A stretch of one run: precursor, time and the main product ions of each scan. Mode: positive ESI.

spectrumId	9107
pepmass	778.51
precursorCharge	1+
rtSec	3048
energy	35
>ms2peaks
mass=760.36, height=190
mass=719.39, height=999
mass=659.55, height=165
mass=649.32, height=90
mass=648.34, height=151
mass=595.36, height=456
mass=522.42, height=91
mass=521.49, height=92
mass=520.68, height=87
mass=495.16, height=90

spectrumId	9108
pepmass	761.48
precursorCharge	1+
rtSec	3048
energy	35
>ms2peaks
mass=743.49, height=357
mass=687.50, height=190
mass=675.36, height=168
mass=663.49, height=488
mass=645.31, height=271
mass=599.29, height=999
mass=589.07, height=179
mass=581.44, height=473
mass=478.07, height=206
mass=349.24, height=395

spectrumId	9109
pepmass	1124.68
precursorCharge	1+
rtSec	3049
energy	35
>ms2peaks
mass=1106.56, height=263
mass=1105.57, height=120
mass=1096.59, height=38
mass=1066.59, height=999
mass=1065.60, height=609
mass=1038.71, height=41
mass=995.59, height=67
mass=994.62, height=56

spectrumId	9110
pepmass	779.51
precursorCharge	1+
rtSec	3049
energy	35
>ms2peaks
mass=760.83, height=274
mass=720.28, height=999
mass=719.29, height=588
mass=667.37, height=208
mass=596.43, height=175
mass=595.35, height=276
mass=551.46, height=163
mass=525.45, height=211
mass=523.38, height=195
mass=458.74, height=153

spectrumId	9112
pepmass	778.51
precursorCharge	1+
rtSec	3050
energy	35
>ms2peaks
mass=760.47, height=110
mass=759.09, height=120
mass=719.39, height=999
mass=665.73, height=164
mass=661.40, height=128
mass=633.27, height=142
mass=599.11, height=150
mass=595.36, height=197
mass=553.63, height=128
mass=495.40, height=90

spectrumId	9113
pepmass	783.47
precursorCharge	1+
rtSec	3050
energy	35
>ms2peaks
mass=621.32, height=41
mass=533.24, height=448
mass=519.28, height=212
mass=505.20, height=335
mass=491.21, height=999

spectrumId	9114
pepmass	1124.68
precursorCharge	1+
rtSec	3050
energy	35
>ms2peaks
mass=1106.62, height=259
mass=1105.76, height=127
mass=1096.65, height=40
mass=1066.60, height=999
mass=1065.76, height=577
mass=1038.59, height=49
mass=995.64, height=82
mass=994.59, height=41

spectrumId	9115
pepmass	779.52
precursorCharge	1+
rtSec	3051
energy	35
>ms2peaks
mass=761.30, height=522
mass=720.46, height=999
mass=681.44, height=410
mass=667.52, height=528
mass=623.16, height=428
mass=609.39, height=373
mass=596.73, height=326
mass=596.09, height=459
mass=497.37, height=323
mass=469.43, height=359

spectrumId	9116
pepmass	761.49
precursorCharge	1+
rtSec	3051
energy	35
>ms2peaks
mass=743.26, height=999
mass=729.57, height=201
mass=725.39, height=249
mass=663.39, height=359
mass=599.22, height=761
mass=581.49, height=486
mass=477.30, height=372
mass=463.78, height=306
mass=433.43, height=204
mass=349.29, height=281

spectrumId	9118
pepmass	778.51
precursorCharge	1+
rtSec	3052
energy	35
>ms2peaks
mass=760.39, height=234
mass=759.32, height=215
mass=742.22, height=119
mass=719.34, height=999
mass=666.45, height=137
mass=665.41, height=201
mass=599.34, height=285
mass=595.40, height=326
mass=559.39, height=103
mass=497.52, height=170

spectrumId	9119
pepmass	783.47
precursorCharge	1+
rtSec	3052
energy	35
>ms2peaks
mass=621.34, height=44
mass=533.22, height=491
mass=519.26, height=510
mass=506.37, height=31
mass=505.23, height=898
mass=492.25, height=34
mass=491.22, height=999

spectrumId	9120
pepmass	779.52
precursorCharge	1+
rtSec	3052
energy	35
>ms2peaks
mass=761.23, height=578
mass=720.27, height=999
mass=667.53, height=208
mass=659.95, height=134
mass=609.31, height=313
mass=595.74, height=120
mass=565.48, height=246
mass=539.51, height=220
mass=468.19, height=152
mass=458.92, height=118

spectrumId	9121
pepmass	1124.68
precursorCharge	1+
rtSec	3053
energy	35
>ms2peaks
mass=1106.61, height=251
mass=1105.66, height=151
mass=1096.76, height=32
mass=1066.59, height=999
mass=1065.62, height=692
mass=1038.63, height=38
mass=995.59, height=73
mass=994.56, height=55

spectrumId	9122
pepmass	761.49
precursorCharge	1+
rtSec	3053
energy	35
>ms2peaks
mass=743.41, height=803
mass=677.09, height=172
mass=673.91, height=379
mass=663.10, height=233
mass=599.33, height=999
mass=531.41, height=212
mass=479.40, height=224
mass=477.25, height=371
mass=405.42, height=153
mass=349.50, height=175

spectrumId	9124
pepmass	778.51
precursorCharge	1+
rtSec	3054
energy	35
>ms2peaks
mass=760.38, height=333
mass=759.40, height=209
mass=742.24, height=131
mass=719.31, height=999
mass=665.72, height=177
mass=615.54, height=171
mass=595.34, height=232
mass=513.51, height=141
mass=495.27, height=122
mass=485.19, height=138

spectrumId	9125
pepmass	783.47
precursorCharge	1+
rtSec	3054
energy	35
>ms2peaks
mass=533.20, height=225
mass=519.27, height=570
mass=506.27, height=33
mass=505.20, height=999
mass=491.21, height=474

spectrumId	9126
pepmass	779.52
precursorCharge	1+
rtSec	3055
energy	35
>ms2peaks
mass=761.12, height=178
mass=733.46, height=148
mass=720.41, height=999
mass=719.27, height=313
mass=681.74, height=126
mass=659.51, height=412
mass=595.71, height=385
mass=568.33, height=122
mass=500.59, height=236
mass=497.28, height=151

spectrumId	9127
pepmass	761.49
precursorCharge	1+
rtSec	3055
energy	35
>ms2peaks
mass=743.38, height=580
mass=713.57, height=297
mass=663.31, height=851
mass=649.38, height=189
mass=599.64, height=999
mass=598.98, height=486
mass=581.37, height=762
mass=478.20, height=278
mass=477.12, height=334
mass=339.34, height=193

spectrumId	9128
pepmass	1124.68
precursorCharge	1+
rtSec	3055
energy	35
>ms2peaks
mass=1106.62, height=207
mass=1105.71, height=141
mass=1096.70, height=34
mass=1066.59, height=999
mass=1065.57, height=489
mass=1038.65, height=41
mass=995.52, height=61
mass=994.56, height=41

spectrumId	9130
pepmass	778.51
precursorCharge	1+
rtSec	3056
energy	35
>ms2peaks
mass=760.43, height=138
mass=759.53, height=352
mass=719.27, height=999
mass=665.43, height=177
mass=647.20, height=164
mass=599.11, height=173
mass=595.43, height=327
mass=524.24, height=120
mass=523.37, height=315
mass=495.43, height=273

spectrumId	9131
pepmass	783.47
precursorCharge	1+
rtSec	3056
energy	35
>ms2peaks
mass=533.35, height=110
mass=519.27, height=638
mass=505.23, height=999
mass=491.34, height=214

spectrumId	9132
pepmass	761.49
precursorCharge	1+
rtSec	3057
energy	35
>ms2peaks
mass=743.32, height=373
mass=663.17, height=497
mass=647.47, height=154
mass=599.31, height=999
mass=581.41, height=208
mass=445.93, height=153
mass=405.33, height=201
mass=349.31, height=171
mass=321.24, height=356
mass=265.34, height=259

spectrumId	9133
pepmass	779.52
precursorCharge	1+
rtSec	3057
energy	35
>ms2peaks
mass=743.35, height=157
mass=720.45, height=326
mass=719.40, height=999
mass=659.66, height=280
mass=649.44, height=131
mass=623.18, height=199
mass=600.26, height=196
mass=596.26, height=135
mass=595.32, height=247
mass=522.06, height=142

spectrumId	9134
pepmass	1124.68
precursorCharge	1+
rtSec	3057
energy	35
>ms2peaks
mass=1106.59, height=283
mass=1105.58, height=84
mass=1096.73, height=37
mass=1066.63, height=999
mass=1065.72, height=524
mass=1038.66, height=44
mass=995.62, height=72
mass=994.59, height=32

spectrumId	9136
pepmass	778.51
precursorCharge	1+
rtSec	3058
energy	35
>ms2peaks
mass=760.44, height=272
mass=719.19, height=999
mass=665.46, height=253
mass=648.61, height=158
mass=615.50, height=176
mass=599.06, height=384
mass=595.26, height=632
mass=523.32, height=353
mass=495.24, height=344
mass=289.43, height=186

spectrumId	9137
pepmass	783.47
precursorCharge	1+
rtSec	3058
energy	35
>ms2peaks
mass=533.23, height=62
mass=519.27, height=610
mass=505.18, height=999
mass=491.22, height=123

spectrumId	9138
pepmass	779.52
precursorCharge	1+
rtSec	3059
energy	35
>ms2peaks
mass=761.17, height=286
mass=720.26, height=907
mass=719.34, height=999
mass=718.61, height=357
mass=623.35, height=382
mass=607.29, height=352
mass=600.37, height=321
mass=599.59, height=283
mass=596.64, height=280
mass=595.40, height=428

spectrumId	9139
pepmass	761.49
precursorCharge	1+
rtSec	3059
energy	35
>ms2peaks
mass=743.58, height=849
mass=728.83, height=208
mass=663.44, height=244
mass=599.39, height=999
mass=581.37, height=366
mass=487.27, height=273
mass=405.32, height=172
mass=401.33, height=172
mass=394.25, height=173
mass=321.23, height=486

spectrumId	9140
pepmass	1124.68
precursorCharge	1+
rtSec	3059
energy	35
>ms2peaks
mass=1106.64, height=257
mass=1105.78, height=104
mass=1096.66, height=42
mass=1066.63, height=999
mass=1065.81, height=452
mass=1038.61, height=49
mass=995.63, height=85
mass=994.61, height=38

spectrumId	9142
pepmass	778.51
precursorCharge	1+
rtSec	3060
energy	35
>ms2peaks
mass=760.04, height=225
mass=719.30, height=999
mass=598.79, height=162
mass=595.42, height=192
mass=581.20, height=149
mass=523.26, height=643
mass=522.24, height=172
mass=521.05, height=265
mass=496.22, height=307
mass=495.30, height=320

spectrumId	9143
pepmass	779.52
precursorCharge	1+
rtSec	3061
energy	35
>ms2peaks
mass=761.30, height=358
mass=720.52, height=584
mass=719.27, height=999
mass=621.46, height=184
mass=600.37, height=211
mass=598.94, height=236
mass=595.37, height=352
mass=524.27, height=261
mass=523.47, height=250
mass=496.31, height=263

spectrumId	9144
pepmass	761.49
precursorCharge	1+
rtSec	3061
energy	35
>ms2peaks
mass=743.22, height=128
mass=663.07, height=284
mass=599.25, height=999
mass=581.38, height=179
mass=565.47, height=139
mass=505.42, height=208
mass=478.24, height=229
mass=321.34, height=160
mass=291.51, height=129
mass=265.16, height=406

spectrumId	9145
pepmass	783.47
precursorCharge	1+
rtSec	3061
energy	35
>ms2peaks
mass=533.23, height=33
mass=519.20, height=632
mass=506.16, height=31
mass=505.18, height=999
mass=491.33, height=100

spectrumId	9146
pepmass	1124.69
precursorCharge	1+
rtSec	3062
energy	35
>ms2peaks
mass=1106.66, height=265
mass=1105.77, height=80
mass=1096.60, height=41
mass=1066.63, height=999
mass=1065.76, height=398
mass=1038.62, height=43
mass=995.66, height=71

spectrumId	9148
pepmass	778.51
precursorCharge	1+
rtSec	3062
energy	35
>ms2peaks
mass=759.47, height=314
mass=719.55, height=663
mass=718.89, height=223
mass=659.54, height=257
mass=595.35, height=283
mass=524.23, height=224
mass=523.20, height=999
mass=496.16, height=492
mass=495.33, height=546
mass=265.03, height=225

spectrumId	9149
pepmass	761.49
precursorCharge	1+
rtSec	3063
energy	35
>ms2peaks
mass=743.25, height=337
mass=663.56, height=212
mass=599.29, height=999
mass=581.36, height=452
mass=533.11, height=132
mass=529.22, height=149
mass=482.94, height=146
mass=477.19, height=393
mass=321.29, height=251
mass=305.22, height=136

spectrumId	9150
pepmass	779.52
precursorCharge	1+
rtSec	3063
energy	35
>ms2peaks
mass=761.18, height=349
mass=720.23, height=340
mass=719.29, height=999
mass=659.42, height=446
mass=635.48, height=182
mass=623.28, height=934
mass=621.40, height=474
mass=596.02, height=293
mass=497.26, height=333
mass=482.36, height=191

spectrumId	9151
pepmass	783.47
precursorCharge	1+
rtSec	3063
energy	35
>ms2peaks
mass=519.24, height=610
mass=505.20, height=999
mass=491.26, height=79

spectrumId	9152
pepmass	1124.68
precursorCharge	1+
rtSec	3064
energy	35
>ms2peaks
mass=1106.66, height=251
mass=1105.66, height=125
mass=1096.57, height=36
mass=1066.59, height=999
mass=1065.62, height=611
mass=1038.62, height=39
mass=995.56, height=79
mass=994.59, height=49

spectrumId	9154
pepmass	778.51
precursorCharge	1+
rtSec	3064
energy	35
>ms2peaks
mass=719.38, height=936
mass=718.74, height=293
mass=599.38, height=539
mass=595.39, height=301
mass=524.18, height=411
mass=523.27, height=999
mass=522.59, height=315
mass=496.28, height=522
mass=495.19, height=898
mass=305.32, height=195

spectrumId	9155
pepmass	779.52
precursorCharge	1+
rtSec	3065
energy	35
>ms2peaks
mass=761.27, height=817
mass=720.26, height=999
mass=719.13, height=938
mass=659.40, height=345
mass=623.12, height=401
mass=596.49, height=307
mass=595.31, height=294
mass=533.03, height=249
mass=505.14, height=285
mass=469.28, height=458

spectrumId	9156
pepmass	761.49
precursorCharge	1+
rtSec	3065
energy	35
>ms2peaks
mass=744.24, height=500
mass=743.17, height=865
mass=729.32, height=213
mass=713.49, height=255
mass=663.35, height=908
mass=599.31, height=999
mass=581.43, height=493
mass=547.05, height=225
mass=501.34, height=275
mass=321.32, height=498

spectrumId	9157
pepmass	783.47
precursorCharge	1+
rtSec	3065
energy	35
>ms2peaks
mass=519.23, height=621
mass=506.15, height=44
mass=505.18, height=999
mass=491.24, height=70

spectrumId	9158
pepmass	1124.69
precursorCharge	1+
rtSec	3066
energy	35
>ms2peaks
mass=1106.64, height=286
mass=1105.82, height=71
mass=1096.72, height=40
mass=1066.61, height=999
mass=1065.82, height=346
mass=1038.58, height=51
mass=995.69, height=78

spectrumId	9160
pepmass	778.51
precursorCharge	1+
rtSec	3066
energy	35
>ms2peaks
mass=760.45, height=218
mass=719.29, height=999
mass=680.46, height=190
mass=599.08, height=195
mass=595.51, height=461
mass=581.37, height=292
mass=524.20, height=290
mass=523.20, height=889
mass=521.34, height=216
mass=495.19, height=864

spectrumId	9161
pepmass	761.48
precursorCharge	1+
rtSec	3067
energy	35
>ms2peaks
mass=743.39, height=268
mass=725.49, height=282
mass=701.60, height=232
mass=663.30, height=949
mass=643.11, height=194
mass=599.25, height=809
mass=581.39, height=999
mass=477.35, height=218
mass=321.35, height=336
mass=265.34, height=323

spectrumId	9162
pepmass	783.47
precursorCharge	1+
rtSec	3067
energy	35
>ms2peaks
mass=533.32, height=34
mass=519.24, height=611
mass=505.21, height=999
mass=491.21, height=86

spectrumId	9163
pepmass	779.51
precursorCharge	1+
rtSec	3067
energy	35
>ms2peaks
mass=761.74, height=723
mass=733.22, height=292
mass=720.36, height=999
mass=659.15, height=375
mass=623.21, height=414
mass=609.21, height=563
mass=596.31, height=400
mass=525.46, height=467
mass=496.74, height=362
mass=495.67, height=249

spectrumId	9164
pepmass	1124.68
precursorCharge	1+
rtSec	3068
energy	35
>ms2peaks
mass=1106.64, height=271
mass=1096.70, height=34
mass=1066.58, height=999
mass=1065.75, height=192
mass=1038.66, height=35
mass=995.56, height=86

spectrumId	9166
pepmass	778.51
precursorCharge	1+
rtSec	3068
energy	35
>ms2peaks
mass=760.38, height=151
mass=742.55, height=159
mass=719.31, height=999
mass=598.94, height=163
mass=595.29, height=205
mass=581.51, height=120
mass=524.22, height=332
mass=523.11, height=691
mass=496.41, height=130
mass=495.28, height=410

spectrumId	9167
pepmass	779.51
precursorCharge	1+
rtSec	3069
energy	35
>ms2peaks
mass=761.50, height=263
mass=720.38, height=999
mass=719.15, height=709
mass=681.43, height=305
mass=667.50, height=168
mass=623.25, height=284
mass=596.55, height=180
mass=564.27, height=162
mass=513.52, height=150
mass=469.49, height=173

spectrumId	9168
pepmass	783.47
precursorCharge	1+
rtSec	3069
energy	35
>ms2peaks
mass=533.34, height=42
mass=519.27, height=562
mass=506.25, height=32
mass=505.20, height=999
mass=491.26, height=90

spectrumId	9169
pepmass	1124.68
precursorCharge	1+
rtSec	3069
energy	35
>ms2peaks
mass=1106.62, height=232
mass=1105.63, height=108
mass=1096.72, height=39
mass=1066.56, height=999
mass=1065.55, height=499
mass=1038.62, height=37
mass=995.55, height=59
mass=994.54, height=41

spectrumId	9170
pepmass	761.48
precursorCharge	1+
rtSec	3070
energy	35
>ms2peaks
mass=743.40, height=589
mass=663.51, height=999
mass=649.27, height=173
mass=599.35, height=705
mass=589.46, height=182
mass=581.24, height=226
mass=547.32, height=317
mass=504.45, height=147
mass=349.21, height=133
mass=321.34, height=183

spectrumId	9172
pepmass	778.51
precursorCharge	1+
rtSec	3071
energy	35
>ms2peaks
mass=760.60, height=192
mass=759.42, height=203
mass=719.31, height=999
mass=609.20, height=96
mass=599.18, height=118
mass=595.27, height=460
mass=524.12, height=240
mass=523.30, height=718
mass=496.18, height=108
mass=495.27, height=539

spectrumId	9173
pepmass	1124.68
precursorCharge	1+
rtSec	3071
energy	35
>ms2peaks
mass=1106.62, height=266
mass=1105.79, height=121
mass=1096.76, height=32
mass=1066.62, height=999
mass=1065.74, height=550
mass=1038.60, height=37
mass=995.62, height=66
mass=994.70, height=47

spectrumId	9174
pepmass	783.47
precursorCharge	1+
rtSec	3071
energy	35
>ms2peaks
mass=533.25, height=38
mass=519.27, height=633
mass=505.19, height=999
mass=491.20, height=109

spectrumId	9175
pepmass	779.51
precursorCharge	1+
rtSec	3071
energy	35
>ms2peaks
mass=761.41, height=457
mass=720.36, height=999
mass=719.50, height=870
mass=623.22, height=206
mass=596.29, height=266
mass=561.22, height=191
mass=547.92, height=200
mass=497.13, height=163
mass=467.21, height=190
mass=319.28, height=158

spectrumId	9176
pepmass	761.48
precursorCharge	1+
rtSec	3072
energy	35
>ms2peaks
mass=744.31, height=187
mass=743.22, height=732
mass=733.44, height=155
mass=663.45, height=999
mass=649.52, height=211
mass=631.30, height=206
mass=599.39, height=970
mass=581.58, height=162
mass=548.06, height=190
mass=547.11, height=168

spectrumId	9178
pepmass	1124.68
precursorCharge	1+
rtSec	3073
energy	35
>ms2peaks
mass=1106.63, height=246
mass=1105.67, height=73
mass=1096.66, height=38
mass=1066.57, height=999
mass=1065.69, height=355
mass=1038.60, height=43
mass=995.57, height=81

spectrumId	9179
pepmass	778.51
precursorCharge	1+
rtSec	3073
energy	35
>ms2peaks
mass=760.41, height=68
mass=745.86, height=75
mass=742.77, height=83
mass=719.33, height=999
mass=599.04, height=165
mass=595.41, height=432
mass=581.46, height=70
mass=523.29, height=449
mass=495.39, height=293
mass=446.86, height=74

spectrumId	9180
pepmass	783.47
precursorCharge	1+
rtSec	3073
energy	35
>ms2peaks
mass=533.21, height=79
mass=519.23, height=656
mass=506.35, height=48
mass=505.21, height=999
mass=491.25, height=229

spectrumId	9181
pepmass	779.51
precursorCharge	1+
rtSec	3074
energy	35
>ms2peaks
mass=761.38, height=374
mass=733.59, height=302
mass=720.41, height=758
mass=719.37, height=999
mass=605.48, height=144
mass=596.47, height=324
mass=595.51, height=175
mass=515.10, height=169
mass=497.32, height=163
mass=496.37, height=130

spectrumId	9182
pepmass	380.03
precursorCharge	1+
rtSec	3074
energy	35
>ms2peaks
mass=311.88, height=999

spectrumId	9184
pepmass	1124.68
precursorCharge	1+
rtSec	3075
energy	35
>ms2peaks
mass=1106.60, height=261
mass=1105.75, height=45
mass=1066.62, height=999
mass=1065.83, height=258
mass=1038.64, height=38
mass=995.54, height=73

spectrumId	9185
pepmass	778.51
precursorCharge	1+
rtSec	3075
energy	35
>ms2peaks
mass=759.30, height=53
mass=719.38, height=999
mass=599.17, height=139
mass=595.53, height=255
mass=524.27, height=197
mass=523.25, height=306
mass=521.38, height=69
mass=515.10, height=74
mass=507.50, height=64
mass=495.19, height=107

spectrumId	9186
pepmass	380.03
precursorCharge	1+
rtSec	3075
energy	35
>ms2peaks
mass=311.91, height=999

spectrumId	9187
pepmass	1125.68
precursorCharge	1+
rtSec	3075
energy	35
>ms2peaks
mass=1107.61, height=286
mass=1106.72, height=64
mass=1097.56, height=49
mass=1067.61, height=999
mass=1066.78, height=367
mass=1065.72, height=40
mass=1039.60, height=40
mass=996.63, height=77

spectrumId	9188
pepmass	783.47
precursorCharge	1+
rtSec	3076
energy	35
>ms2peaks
mass=533.26, height=129
mass=519.24, height=539
mass=506.27, height=30
mass=505.20, height=999
mass=491.23, height=327

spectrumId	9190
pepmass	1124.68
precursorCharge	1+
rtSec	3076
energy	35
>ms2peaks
mass=1106.62, height=253
mass=1105.58, height=60
mass=1096.71, height=31
mass=1066.56, height=999
mass=1065.59, height=317
mass=1038.56, height=38
mass=995.59, height=71

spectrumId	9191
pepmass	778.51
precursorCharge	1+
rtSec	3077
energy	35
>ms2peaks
mass=760.75, height=90
mass=743.14, height=63
mass=720.21, height=55
mass=719.31, height=999
mass=599.49, height=107
mass=595.48, height=319
mass=523.47, height=122
mass=522.62, height=66
mass=496.42, height=110
mass=495.23, height=106

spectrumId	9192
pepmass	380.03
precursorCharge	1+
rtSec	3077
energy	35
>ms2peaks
mass=311.95, height=999
mass=311.17, height=180

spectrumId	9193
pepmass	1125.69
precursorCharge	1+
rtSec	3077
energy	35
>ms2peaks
mass=1107.63, height=290
mass=1106.75, height=47
mass=1097.58, height=47
mass=1067.62, height=999
mass=1066.78, height=354
mass=1039.63, height=39
mass=996.55, height=69
mass=995.56, height=34

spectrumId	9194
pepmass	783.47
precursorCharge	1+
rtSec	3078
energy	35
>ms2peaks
mass=533.27, height=157
mass=519.29, height=589
mass=505.24, height=999
mass=491.20, height=473

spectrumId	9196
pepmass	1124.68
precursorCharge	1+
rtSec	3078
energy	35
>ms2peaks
mass=1106.62, height=263
mass=1105.79, height=31
mass=1096.54, height=31
mass=1066.60, height=999
mass=1065.74, height=203
mass=1038.67, height=54
mass=995.75, height=60
mass=994.86, height=38

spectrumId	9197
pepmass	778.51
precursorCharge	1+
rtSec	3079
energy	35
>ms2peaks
mass=719.41, height=999
mass=693.15, height=95
mass=599.30, height=108
mass=595.42, height=280
mass=523.07, height=150
mass=521.99, height=91
mass=521.16, height=67
mass=496.20, height=111
mass=495.34, height=94
mass=340.48, height=60

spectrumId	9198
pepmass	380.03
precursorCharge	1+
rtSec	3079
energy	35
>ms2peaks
mass=311.97, height=999
mass=311.07, height=190
mass=309.98, height=44

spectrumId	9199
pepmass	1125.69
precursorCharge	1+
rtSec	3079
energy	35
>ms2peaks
mass=1107.63, height=266
mass=1106.91, height=64
mass=1097.66, height=48
mass=1067.58, height=999
mass=1066.82, height=223
mass=1066.00, height=57
mass=1039.67, height=38
mass=996.63, height=62
mass=995.83, height=31

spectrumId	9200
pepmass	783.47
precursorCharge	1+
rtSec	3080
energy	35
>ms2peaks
mass=621.31, height=40
mass=533.34, height=224
mass=519.31, height=550
mass=505.20, height=999
mass=491.23, height=516

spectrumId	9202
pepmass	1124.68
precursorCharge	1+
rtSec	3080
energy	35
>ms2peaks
mass=1106.62, height=256
mass=1105.63, height=198
mass=1096.61, height=42
mass=1095.67, height=33
mass=1066.58, height=999
mass=1065.62, height=898
mass=1038.56, height=39
mass=1037.53, height=31
mass=995.58, height=81
mass=994.66, height=64

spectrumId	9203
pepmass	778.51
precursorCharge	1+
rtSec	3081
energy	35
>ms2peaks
mass=759.47, height=163
mass=719.36, height=999
mass=666.65, height=114
mass=599.45, height=127
mass=595.46, height=661
mass=581.53, height=123
mass=523.34, height=176
mass=521.28, height=116
mass=397.27, height=150
mass=305.48, height=122

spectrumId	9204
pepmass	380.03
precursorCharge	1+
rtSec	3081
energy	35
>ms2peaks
mass=311.85, height=999

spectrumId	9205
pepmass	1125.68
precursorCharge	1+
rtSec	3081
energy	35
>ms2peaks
mass=1107.65, height=300
mass=1106.84, height=63
mass=1097.73, height=47
mass=1067.61, height=999
mass=1066.83, height=436
mass=1065.91, height=65
mass=1039.66, height=41
mass=996.57, height=67
mass=995.69, height=31

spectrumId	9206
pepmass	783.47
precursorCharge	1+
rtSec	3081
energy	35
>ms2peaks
mass=621.35, height=52
mass=533.21, height=229
mass=519.34, height=584
mass=505.24, height=999
mass=491.21, height=717
mass=315.30, height=33

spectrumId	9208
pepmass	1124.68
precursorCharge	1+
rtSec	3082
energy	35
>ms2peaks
mass=1106.65, height=229
mass=1105.80, height=62
mass=1096.59, height=40
mass=1066.65, height=999
mass=1065.75, height=298
mass=1038.60, height=40
mass=995.66, height=71
mass=994.73, height=33

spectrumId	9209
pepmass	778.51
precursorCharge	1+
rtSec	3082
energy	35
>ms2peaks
mass=761.53, height=98
mass=759.37, height=98
mass=719.43, height=999
mass=718.82, height=154
mass=595.35, height=263
mass=523.23, height=109
mass=521.25, height=122
mass=504.92, height=150
mass=495.37, height=105
mass=280.68, height=90

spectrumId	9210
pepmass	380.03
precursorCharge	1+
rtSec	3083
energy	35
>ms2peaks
mass=311.98, height=999

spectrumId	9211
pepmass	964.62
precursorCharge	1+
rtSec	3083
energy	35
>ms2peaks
mass=946.58, height=999
mass=945.38, height=604
mass=904.78, height=802
mass=685.43, height=548
mass=683.34, height=553
mass=668.20, height=639
mass=659.42, height=953
mass=635.38, height=685
mass=626.08, height=643
mass=365.79, height=769

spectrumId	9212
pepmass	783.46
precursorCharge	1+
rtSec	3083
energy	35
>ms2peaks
mass=621.41, height=37
mass=533.35, height=322
mass=519.27, height=641
mass=505.22, height=999
mass=491.22, height=913
mass=315.24, height=59

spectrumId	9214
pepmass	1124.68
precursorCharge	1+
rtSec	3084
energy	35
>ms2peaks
mass=1106.57, height=270
mass=1105.55, height=96
mass=1096.74, height=32
mass=1066.57, height=999
mass=1065.57, height=462
mass=1038.70, height=37
mass=995.52, height=77
mass=994.66, height=42

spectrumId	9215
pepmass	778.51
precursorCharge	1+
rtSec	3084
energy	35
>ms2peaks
mass=760.78, height=150
mass=759.85, height=133
mass=719.31, height=999
mass=666.58, height=110
mass=665.60, height=116
mass=598.89, height=200
mass=595.47, height=407
mass=524.20, height=116
mass=523.42, height=139
mass=502.65, height=84

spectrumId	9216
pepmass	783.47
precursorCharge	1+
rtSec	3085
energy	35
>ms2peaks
mass=621.52, height=37
mass=533.22, height=353
mass=519.25, height=579
mass=505.22, height=957
mass=492.29, height=34
mass=491.21, height=999
mass=315.21, height=68

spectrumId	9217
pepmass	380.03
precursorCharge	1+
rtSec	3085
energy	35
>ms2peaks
mass=311.87, height=999

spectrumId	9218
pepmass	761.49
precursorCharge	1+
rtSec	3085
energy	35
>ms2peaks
mass=743.45, height=88
mass=663.43, height=999
mass=645.49, height=43
mass=599.30, height=47
mass=547.12, height=51
mass=437.37, height=30

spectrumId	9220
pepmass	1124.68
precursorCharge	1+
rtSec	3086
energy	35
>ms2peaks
mass=1106.60, height=260
mass=1105.85, height=48
mass=1096.55, height=44
mass=1066.59, height=999
mass=1065.73, height=227
mass=1038.66, height=50
mass=995.59, height=69

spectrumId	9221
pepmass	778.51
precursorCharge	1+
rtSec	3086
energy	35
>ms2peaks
mass=761.11, height=128
mass=760.15, height=163
mass=731.74, height=111
mass=719.33, height=999
mass=665.57, height=204
mass=599.17, height=145
mass=595.49, height=404
mass=524.82, height=109
mass=521.43, height=252
mass=281.14, height=141

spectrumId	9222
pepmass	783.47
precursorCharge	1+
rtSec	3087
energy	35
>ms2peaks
mass=621.46, height=36
mass=533.27, height=382
mass=519.29, height=392
mass=505.21, height=638
mass=491.20, height=999
mass=315.24, height=77

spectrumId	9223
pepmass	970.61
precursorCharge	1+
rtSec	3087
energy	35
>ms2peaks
mass=808.50, height=95
mass=807.47, height=127
mass=714.32, height=507
mass=713.31, height=999
mass=660.29, height=245
mass=659.30, height=496
mass=615.34, height=41
mass=552.35, height=39
mass=551.25, height=79
mass=497.27, height=64

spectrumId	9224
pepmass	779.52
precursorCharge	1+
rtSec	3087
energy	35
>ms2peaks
mass=761.40, height=250
mass=720.88, height=253
mass=720.22, height=999
mass=719.24, height=390
mass=681.39, height=419
mass=667.36, height=282
mass=659.46, height=352
mass=606.75, height=190
mass=596.40, height=626
mass=227.37, height=185

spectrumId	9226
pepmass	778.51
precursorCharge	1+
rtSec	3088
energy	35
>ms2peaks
mass=760.71, height=97
mass=735.53, height=71
mass=719.39, height=999
mass=713.92, height=72
mass=691.28, height=75
mass=659.52, height=113
mass=595.29, height=311
mass=523.58, height=88
mass=467.37, height=80
mass=430.77, height=79

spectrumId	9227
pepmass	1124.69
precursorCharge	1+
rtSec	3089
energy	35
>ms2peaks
mass=1106.61, height=231
mass=1105.66, height=81
mass=1096.61, height=38
mass=1066.58, height=999
mass=1065.58, height=342
mass=1038.60, height=32
mass=995.60, height=63

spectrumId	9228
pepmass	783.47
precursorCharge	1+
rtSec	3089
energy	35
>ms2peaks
mass=533.22, height=321
mass=519.26, height=180
mass=505.24, height=315
mass=491.25, height=999
mass=315.19, height=68

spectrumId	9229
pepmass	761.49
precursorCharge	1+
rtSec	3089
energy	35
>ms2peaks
mass=743.41, height=79
mass=742.75, height=33
mass=663.39, height=999
mass=645.52, height=37
mass=620.37, height=31
mass=548.30, height=49
mass=547.25, height=75
mass=477.17, height=36

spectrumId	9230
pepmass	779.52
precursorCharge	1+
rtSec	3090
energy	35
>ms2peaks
mass=747.45, height=556
mass=720.40, height=999
mass=719.62, height=679
mass=681.43, height=356
mass=663.54, height=150
mass=659.18, height=310
mass=639.44, height=179
mass=596.37, height=513
mass=544.74, height=145
mass=469.37, height=134

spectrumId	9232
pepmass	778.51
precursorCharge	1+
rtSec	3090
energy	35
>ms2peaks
mass=760.38, height=98
mass=759.69, height=144
mass=750.28, height=74
mass=719.30, height=999
mass=665.46, height=83
mass=659.63, height=97
mass=595.35, height=307
mass=523.34, height=74
mass=505.31, height=147
mass=485.07, height=95

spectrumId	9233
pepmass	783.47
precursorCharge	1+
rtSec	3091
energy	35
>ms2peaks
mass=533.25, height=333
mass=519.27, height=111
mass=505.29, height=153
mass=491.24, height=999
mass=315.25, height=65

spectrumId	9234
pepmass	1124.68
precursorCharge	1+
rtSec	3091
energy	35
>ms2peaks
mass=1106.61, height=218
mass=1105.87, height=66
mass=1096.67, height=38
mass=1066.58, height=999
mass=1065.58, height=232
mass=1038.63, height=43
mass=995.55, height=73

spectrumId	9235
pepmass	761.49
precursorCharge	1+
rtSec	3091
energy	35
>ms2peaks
mass=743.28, height=65
mass=663.34, height=999
mass=649.27, height=35
mass=599.19, height=36
mass=547.15, height=53
mass=477.08, height=33
mass=451.23, height=45

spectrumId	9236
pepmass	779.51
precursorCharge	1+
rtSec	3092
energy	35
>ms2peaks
mass=747.31, height=147
mass=720.22, height=999
mass=719.17, height=520
mass=705.72, height=143
mass=681.27, height=138
mass=506.08, height=109
mass=501.32, height=169
mass=486.76, height=136
mass=459.02, height=234
mass=372.72, height=136

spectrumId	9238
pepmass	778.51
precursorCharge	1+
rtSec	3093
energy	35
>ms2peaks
mass=760.38, height=77
mass=719.42, height=999
mass=666.49, height=81
mass=659.49, height=131
mass=595.47, height=205
mass=581.44, height=95
mass=543.97, height=86
mass=543.25, height=67
mass=486.26, height=76
mass=281.11, height=98

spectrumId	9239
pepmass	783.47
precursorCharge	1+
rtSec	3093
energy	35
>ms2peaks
mass=621.40, height=30
mass=533.26, height=336
mass=519.38, height=50
mass=505.18, height=99
mass=492.16, height=31
mass=491.19, height=999
mass=315.31, height=67

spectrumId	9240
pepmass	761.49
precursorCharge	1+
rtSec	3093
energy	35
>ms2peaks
mass=743.44, height=60
mass=663.38, height=999
mass=547.22, height=53
mass=469.35, height=31

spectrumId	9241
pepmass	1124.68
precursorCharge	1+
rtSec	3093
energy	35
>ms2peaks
mass=1106.65, height=264
mass=1105.79, height=91
mass=1096.64, height=43
mass=1066.63, height=999
mass=1065.76, height=407
mass=1038.57, height=42
mass=995.66, height=77
mass=994.52, height=32

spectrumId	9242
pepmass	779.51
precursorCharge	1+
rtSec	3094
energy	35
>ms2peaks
mass=761.33, height=752
mass=720.24, height=823
mass=719.31, height=584
mass=681.17, height=380
mass=667.39, height=236
mass=622.43, height=501
mass=596.26, height=319
mass=595.37, height=999
mass=497.66, height=263
mass=467.12, height=291

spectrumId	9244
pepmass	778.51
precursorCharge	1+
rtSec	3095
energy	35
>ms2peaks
mass=760.44, height=153
mass=746.18, height=88
mass=719.22, height=999
mass=659.25, height=167
mass=633.24, height=95
mass=595.34, height=247
mass=566.96, height=72
mass=521.48, height=88
mass=475.30, height=61
mass=468.22, height=76

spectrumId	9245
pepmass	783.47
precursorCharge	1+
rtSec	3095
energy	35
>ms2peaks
mass=533.25, height=350
mass=519.33, height=42
mass=505.28, height=50
mass=491.21, height=999
mass=315.22, height=71

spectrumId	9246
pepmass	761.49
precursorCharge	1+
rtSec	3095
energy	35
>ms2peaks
mass=743.47, height=65
mass=663.45, height=999
mass=599.38, height=36
mass=451.03, height=30

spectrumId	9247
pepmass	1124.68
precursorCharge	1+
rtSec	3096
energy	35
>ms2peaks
mass=1106.58, height=241
mass=1105.58, height=71
mass=1066.60, height=999
mass=1065.58, height=324
mass=1038.58, height=34
mass=995.58, height=70

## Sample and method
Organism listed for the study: Arabidopsis thaliana
MS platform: LTQ-FT (Thermo Fisher Scientific)
This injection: tissue: leaf; organism: Arabidopsis thaliana; genotype: wild-type
Study: Arabidopsis thaliana leaf metabolite analysis for a software test
